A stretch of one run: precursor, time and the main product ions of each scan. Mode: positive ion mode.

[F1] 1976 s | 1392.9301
m/z,intensidade
1179.571,234
1268.951,309
1320.486,698
1331.055,229
1334.271,229
1345.063,763
1350.832,386
1354.302,934
1356.591,476
1357.350,271
1358.596,549
1359.592,234
1369.900,430
1371.049,323
1372.642,282
1373.805,999
1374.662,269
1375.627,486

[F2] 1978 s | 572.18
m/z,intensidade
271.022,178
289.154,45
311.268,105
316.308,48
329.224,358
334.183,53
345.160,92
456.385,40
474.398,45
535.040,41
536.045,41
537.300,834
553.383,78
555.035,999

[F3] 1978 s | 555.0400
m/z,intensidade
219.200,175
237.167,278
255.109,153
265.112,48
282.800,50
311.280,534
319.125,75
329.268,999
489.928,60
536.282,78
537.330,610

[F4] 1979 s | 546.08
m/z,intensidade
285.334,53
303.137,306
318.130,73
336.270,74
428.395,51
511.255,536
527.131,46
528.872,999

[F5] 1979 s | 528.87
m/z,intensidade
285.345,971
303.071,999
428.511,60
437.226,52
510.403,198
511.249,574

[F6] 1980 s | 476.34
m/z,intensidade
145.092,584
159.048,999
177.144,376
197.156,387
206.242,388
212.982,362
224.082,501
239.253,587
270.204,519
289.213,504
292.277,427
323.042,973
345.234,400
370.252,609
443.434,745
455.013,684
458.325,922
461.250,715

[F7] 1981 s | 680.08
m/z,intensidade
443.398,74
467.253,81
473.855,75
618.315,77
619.321,138
620.815,106
621.645,104
623.352,77
624.309,82
636.240,84
642.523,118
644.086,70
645.242,81
648.494,104
660.601,162
661.334,999
662.396,427
663.355,127

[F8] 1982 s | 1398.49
m/z,intensidade
1138.548,224
1154.332,225
1176.464,286
1283.439,259
1319.015,999
1324.311,250
1327.379,227
1337.184,455
1357.707,317
1361.192,324
1363.240,456
1364.657,369
1366.308,379
1367.877,535
1373.062,354
1374.634,226
1378.720,413
1379.824,701

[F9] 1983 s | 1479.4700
m/z,intensidade
900.794,192
926.795,109
1205.244,92
1329.836,152
1344.062,258
1413.031,91
1422.156,88
1425.247,434
1435.181,281
1436.922,111
1438.311,197
1440.910,267
1442.648,460
1445.713,120
1448.313,999
1449.326,291
1451.818,161
1461.103,112

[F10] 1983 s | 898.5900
m/z,intensidade
291.284,87
335.205,46
560.628,58
736.622,640
737.576,241
837.326,42
881.383,999
882.471,234

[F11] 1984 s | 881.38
m/z,intensidade
299.315,403
309.005,315
317.114,250
322.950,345
335.273,234
343.050,285
395.300,282
397.118,365
441.378,253
557.559,304
599.495,999
617.554,263
718.770,536
749.274,246
844.421,325
862.038,324
862.755,354
863.833,344

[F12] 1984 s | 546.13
m/z,intensidade
285.343,56
303.141,354
511.237,519
528.122,153
528.917,999

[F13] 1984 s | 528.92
m/z,intensidade
285.345,796
303.108,999
437.121,46
510.449,107
511.329,507

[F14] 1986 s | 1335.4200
m/z,intensidade
1121.648,236
1235.695,226
1252.676,290
1273.599,252
1275.489,229
1278.099,411
1281.403,496
1282.751,274
1285.089,257
1290.338,999
1292.359,249
1298.239,229
1299.189,228
1304.639,282
1306.354,664
1315.645,659
1316.650,649
1318.519,370

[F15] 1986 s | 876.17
m/z,intensidade
575.561,756
576.693,234
577.483,462
578.619,182
601.565,437
602.646,292
603.644,128
683.509,82
712.138,100
713.717,82
714.512,999
815.321,99
830.306,83
840.575,81
856.675,123
857.681,492
858.765,258
859.624,98

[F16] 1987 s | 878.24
m/z,intensidade
538.507,78
539.530,65
540.537,46
576.919,53
577.571,223
578.585,81
579.667,76
603.555,134
696.305,45
714.397,744
715.399,999
716.484,162
859.512,76
860.533,44
861.487,101

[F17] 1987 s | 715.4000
m/z,intensidade
520.472,127
521.535,99
538.495,999
539.476,519
696.523,208
697.582,110

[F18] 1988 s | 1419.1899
m/z,intensidade
882.314,291
1205.292,256
1296.755,764
1305.865,631
1312.854,275
1357.345,348
1358.351,280
1359.664,264
1365.688,273
1374.091,331
1380.292,840
1381.448,522
1385.677,999
1386.386,371
1392.357,657
1394.980,576
1400.603,398
1402.583,271

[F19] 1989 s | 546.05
m/z,intensidade
285.318,67
303.099,428
511.315,639
528.385,175
528.997,999

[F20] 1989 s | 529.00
m/z,intensidade
285.307,706
303.064,999
510.805,105
511.411,260

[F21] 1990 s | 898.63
m/z,intensidade
291.222,86
560.573,88
736.615,999
737.589,345
881.380,746
882.484,289

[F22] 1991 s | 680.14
m/z,intensidade
277.279,151
321.195,100
367.228,105
467.313,82
515.440,99
516.350,334
549.256,173
614.995,71
618.690,71
619.887,77
621.067,69
622.174,91
643.204,90
644.210,136
660.715,77
661.407,999
662.388,478
663.477,172

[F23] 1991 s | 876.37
m/z,intensidade
538.575,123
575.562,164
576.542,58
577.627,149
601.557,159
603.611,80
714.445,999
857.194,154
858.024,122
859.165,110

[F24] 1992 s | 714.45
m/z,intensidade
520.626,161
538.458,999
696.605,203

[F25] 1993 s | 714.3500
m/z,intensidade
520.548,155
538.537,999
696.654,193

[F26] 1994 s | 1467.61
m/z,intensidade
901.770,231
913.555,138
914.457,155
1129.671,127
1271.821,999
1305.582,131
1334.851,133
1349.243,131
1371.107,122
1381.982,158
1411.039,198
1421.843,677
1426.492,205
1428.571,397
1430.373,762
1436.622,608
1443.157,321
1448.418,163

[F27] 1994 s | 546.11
m/z,intensidade
285.288,59
303.205,382
511.290,478
528.937,999

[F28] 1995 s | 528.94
m/z,intensidade
285.210,703
303.076,999
510.696,86
511.366,389

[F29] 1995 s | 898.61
m/z,intensidade
291.205,55
560.498,79
736.598,999
737.599,339
881.360,529
882.409,183

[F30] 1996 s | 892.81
m/z,intensidade
553.487,68
612.396,75
613.300,167
614.166,62
728.332,170
729.372,999
730.467,73
874.523,54

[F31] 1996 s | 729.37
m/z,intensidade
534.759,66
535.602,160
552.511,367
553.577,999
710.673,46
711.617,235

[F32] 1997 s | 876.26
m/z,intensidade
538.589,135
575.524,137
577.647,148
601.588,122
603.665,56
696.510,49
712.523,44
714.462,999
856.842,50
857.619,114
858.443,60
861.955,40

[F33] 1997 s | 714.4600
m/z,intensidade
520.652,125
538.461,999
696.660,164

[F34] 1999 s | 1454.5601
m/z,intensidade
898.737,937
899.676,674
900.636,999
901.936,323
1242.586,325
1290.849,378
1291.709,440
1292.611,387
1380.971,960
1395.931,299
1401.103,745
1413.970,804
1417.626,376
1418.515,332
1420.976,599
1430.868,375
1435.605,474
1437.225,333

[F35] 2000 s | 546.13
m/z,intensidade
285.246,56
303.088,457
511.340,636
528.422,221
529.039,999

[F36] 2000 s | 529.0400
m/z,intensidade
285.291,714
303.085,999
511.222,450

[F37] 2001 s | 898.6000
m/z,intensidade
291.156,47
560.629,86
736.570,999
737.548,379
881.378,543
882.420,168

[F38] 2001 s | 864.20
m/z,intensidade
524.452,118
526.624,183
536.365,124
565.578,129
700.442,939
701.394,507
702.430,979
707.384,103
802.522,101
820.672,89
826.493,112
827.601,158
829.579,112
840.970,102
844.687,185
845.438,999
846.595,372
847.409,157

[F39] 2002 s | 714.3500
m/z,intensidade
520.587,181
538.438,999
696.658,217

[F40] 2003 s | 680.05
m/z,intensidade
277.315,86
321.320,78
323.281,112
515.445,119
516.387,417
517.479,147
549.244,197
550.330,74
619.189,143
620.378,71
623.373,127
633.270,88
635.469,67
642.987,171
660.758,236
661.415,999
662.374,388
663.468,117

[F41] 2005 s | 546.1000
m/z,intensidade
285.307,63
303.103,412
511.260,499
528.866,999

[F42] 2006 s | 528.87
m/z,intensidade
285.319,735
303.161,999
509.730,42
511.351,522

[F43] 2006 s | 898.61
m/z,intensidade
291.210,51
560.553,98
561.615,40
736.602,999
737.676,367
881.445,520
882.445,164

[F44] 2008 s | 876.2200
m/z,intensidade
538.494,132
575.556,100
576.640,47
577.648,209
601.642,96
603.604,75
711.596,96
712.567,223
714.263,999
856.698,41
857.617,124
858.696,59

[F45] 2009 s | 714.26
m/z,intensidade
520.607,131
535.791,43
536.783,49
537.651,167
538.604,999
696.642,217

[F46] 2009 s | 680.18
m/z,intensidade
279.082,119
515.533,329
516.422,533
548.672,98
549.896,119
567.395,135
618.649,138
620.407,103
622.574,171
623.402,117
633.148,125
636.592,114
643.286,160
649.527,142
660.756,369
661.412,999
662.408,590
663.472,193

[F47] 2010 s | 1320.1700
m/z,intensidade
878.150,148
977.952,294
990.104,269
1077.923,166
1078.806,60
1090.017,552
1190.009,999
1255.963,68
1263.051,72
1272.607,61
1274.804,65
1279.199,65
1286.621,114
1292.598,143
1294.889,53
1297.790,78
1300.155,67
1302.850,83

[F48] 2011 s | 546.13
m/z,intensidade
303.047,487
511.243,582
527.387,40
528.376,231
528.996,999

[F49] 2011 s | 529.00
m/z,intensidade
285.197,711
303.085,999
485.153,41
510.654,123
511.306,418

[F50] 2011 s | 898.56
m/z,intensidade
291.235,53
353.104,44
560.564,96
736.580,999
737.565,410
881.355,543
882.407,163

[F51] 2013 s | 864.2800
m/z,intensidade
524.480,69
525.446,110
536.472,48
700.333,380
701.367,999
702.432,141
845.195,114
846.279,43
847.170,80

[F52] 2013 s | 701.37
m/z,intensidade
524.458,949
525.459,999
682.627,80
683.523,209

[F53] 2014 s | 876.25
m/z,intensidade
538.087,65
538.733,112
575.459,315
576.563,89
577.606,336
601.656,197
602.666,114
603.684,142
696.682,68
711.871,343
712.656,546
713.838,356
714.510,999
839.540,84
840.475,66
856.794,85
857.773,211
858.700,157

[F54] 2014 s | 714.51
m/z,intensidade
520.686,186
537.574,83
538.543,999
696.013,42
696.690,234

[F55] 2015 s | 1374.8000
m/z,intensidade
1104.804,396
1161.361,529
1162.279,288
1262.038,953
1292.318,562
1296.078,474
1321.848,297
1326.339,341
1332.834,999
1340.703,395
1343.491,978
1348.236,413
1351.366,778
1352.897,317
1355.222,428
1356.068,408
1356.785,327
1357.886,473

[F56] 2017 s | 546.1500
m/z,intensidade
285.275,64
303.162,358
511.256,500
527.364,54
528.287,115
528.912,999

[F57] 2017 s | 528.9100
m/z,intensidade
285.254,766
302.062,69
303.196,999
510.454,408
511.383,263

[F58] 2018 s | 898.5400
m/z,intensidade
560.533,94
704.243,58
736.534,999
737.649,403
881.401,604
882.396,93

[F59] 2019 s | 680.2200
m/z,intensidade
235.192,83
506.383,93
516.282,137
517.498,131
549.140,128
593.375,116
605.250,157
616.622,101
619.463,89
620.441,108
623.201,291
635.193,131
643.143,220
644.097,123
648.269,91
661.341,999
662.407,699
663.414,343

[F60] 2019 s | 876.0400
m/z,intensidade
535.575,79
536.699,92
575.538,382
576.805,134
577.611,317
578.504,71
601.551,336
602.601,115
603.640,63
710.575,118
711.634,275
712.511,999
713.665,255
714.377,201
839.337,62
856.505,124
857.632,258
858.602,281

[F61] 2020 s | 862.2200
m/z,intensidade
506.211,108
524.494,100
563.725,158
624.667,72
679.486,122
695.426,129
698.566,127
700.201,999
704.018,69
807.475,110
817.627,75
824.915,154
831.189,69
842.750,213
843.486,401
844.393,426
845.351,215
852.720,195

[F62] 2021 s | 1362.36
m/z,intensidade
1131.653,352
1210.255,238
1250.027,199
1276.941,428
1283.352,999
1285.188,376
1303.030,217
1305.814,195
1316.396,684
1317.566,288
1324.507,306
1325.491,249
1326.224,195
1329.823,216
1331.804,451
1342.863,438
1344.292,374
1345.491,236

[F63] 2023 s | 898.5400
m/z,intensidade
291.268,48
309.137,43
560.589,96
704.192,59
705.197,56
735.652,43
736.580,999
737.634,386
881.368,591
882.409,117

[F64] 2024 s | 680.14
m/z,intensidade
184.012,99
485.236,129
516.269,315
517.343,88
549.012,117
581.085,91
593.547,233
619.482,181
620.442,116
622.966,201
624.271,107
635.056,123
643.119,117
660.471,156
661.382,999
662.485,601
663.468,251
671.828,87

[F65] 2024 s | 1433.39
m/z,intensidade
1283.583,192
1293.676,225
1333.879,221
1344.926,195
1372.080,274
1375.382,352
1377.755,819
1385.375,339
1389.907,999
1396.417,160
1397.031,188
1399.987,348
1400.718,424
1402.484,345
1409.042,207
1409.959,168
1413.303,273
1419.286,243

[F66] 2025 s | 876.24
m/z,intensidade
538.681,141
575.557,679
576.484,181
577.556,472
578.525,120
601.617,662
602.679,162
603.686,175
710.504,122
711.626,345
712.562,999
713.529,489
714.524,579
815.604,89
856.818,165
857.732,684
858.922,185
859.831,96

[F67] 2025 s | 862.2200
m/z,intensidade
323.300,103
506.352,164
524.751,115
607.508,119
698.671,596
699.730,165
700.490,999
789.747,104
815.226,143
817.666,281
825.410,135
827.655,113
829.724,161
842.554,266
843.298,345
844.032,304
845.529,145
852.382,248

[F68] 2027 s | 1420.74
m/z,intensidade
978.129,235
1078.037,357
1078.915,78
1089.949,451
1091.057,82
1177.962,258
1178.928,114
1189.910,682
1190.814,164
1289.142,71
1289.913,999
1291.059,216
1311.635,330
1366.476,278
1378.274,87
1386.453,141
1392.775,104
1393.831,173

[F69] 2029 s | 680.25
m/z,intensidade
448.964,95
549.957,101
583.547,92
616.175,103
619.370,95
620.393,93
623.084,217
624.115,199
633.451,160
636.356,93
639.103,115
643.156,121
644.153,112
658.101,94
661.334,999
662.510,673
663.336,491
671.520,135

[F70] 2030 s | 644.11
m/z,intensidade
236.154,186
374.405,180
386.337,137
404.288,107
415.421,132
456.405,376
459.224,157
474.510,152
488.429,174
545.344,99
597.344,406
598.576,164
600.727,146
607.063,190
624.633,230
625.412,653
626.530,999
627.494,535

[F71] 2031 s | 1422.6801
m/z,intensidade
878.085,74
978.066,190
979.087,111
1078.020,219
1079.000,122
1090.116,556
1092.101,87
1178.046,236
1179.109,97
1190.049,742
1191.036,116
1289.965,999
1290.917,276
1345.227,79
1374.596,108
1384.008,110
1384.806,127
1398.690,80

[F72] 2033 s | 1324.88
m/z,intensidade
1091.016,56
1190.974,68
1277.125,42
1279.957,44
1301.067,86
1302.305,46
1304.811,45
1306.035,126
1307.149,103
1322.938,999

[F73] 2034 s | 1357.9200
m/z,intensidade
1227.185,486
1237.839,512
1238.664,230
1277.725,919
1299.846,217
1302.167,356
1303.726,236
1320.195,376
1321.383,475
1322.537,236
1325.815,296
1329.218,365
1331.076,725
1336.261,302
1337.977,999
1338.969,324
1339.752,260
1340.691,322

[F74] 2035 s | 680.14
m/z,intensidade
484.957,122
516.474,186
593.482,173
600.531,117
603.619,117
619.331,157
620.434,130
621.485,134
623.157,248
624.095,115
632.756,214
635.204,263
643.197,184
644.017,119
660.285,124
661.359,999
662.437,461
663.412,238

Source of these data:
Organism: Prochlorococcus marinus
MS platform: LTQ XL
Preparation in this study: Total lipid extract of culture; LTQ XL mass spectrometry, positive ion mode.
Run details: material: culture cells; method: LTQ XL, positive mode; strain: MIT 9215; extract: total lipid extract
Study: Prochlorococcus marinus str. MIT 9215 TLE positive mode
